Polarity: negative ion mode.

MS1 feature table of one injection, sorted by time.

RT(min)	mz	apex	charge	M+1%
16.85	1096.809	1.7e1	-	-
16.85	936.705	1.7e1	-	-
16.86	993.726	3.9e1	-	-
16.86	1091.778	3.9e1	-	-
16.86	934.673	3.2e1	-	-
16.86	953.670	2.1e1	-	-
16.86	153.872	1.8e1	-	-
16.86	858.642	1.8e1	-	-
16.87	134.862	4.2e1	-	-
16.87	959.699	3.5e1	-	-
16.87	781.622	3.1e1	-	-
16.87	1067.808	3.0e1	-	-
16.87	144.925	2.9e1	-	-
16.87	1134.841	2.3e1	-	-
16.87	1137.800	1.3e1	-	-
16.88	132.869	5.4e1	-	-
16.88	829.607	5.3e1	-	-
16.88	943.688	5.1e1	1	70
16.88	939.698	4.9e1	-	-
16.88	830.622	4.6e1	-	-
16.88	861.627	3.6e1	-	-
16.88	816.603	3.5e1	-	-
16.88	847.617	3.3e1	-	-
16.88	565.449	2.8e1	-	-
16.88	895.653	2.7e1	-	-
16.88	865.628	1.9e1	-	-
16.88	1099.751	1.8e1	-	-
16.88	926.243	1.6e1	-	-
16.88	492.106	1.6e1	-	-
16.88	976.708	1.2e1	-	-
16.89	667.507	3.4e1	-	-
16.89	1095.793	2.1e1	-	-
16.90	1037.788	5.9e1	-	-
16.90	845.622	4.7e1	-	-
16.90	1079.769	4.5e1	-	-
16.90	714.489	4.4e1	-	-
16.90	727.504	4.4e1	1	64
16.90	1121.854	4.1e1	-	-
16.90	627.439	4.0e1	-	-
16.90	1033.755	3.9e1	-	-
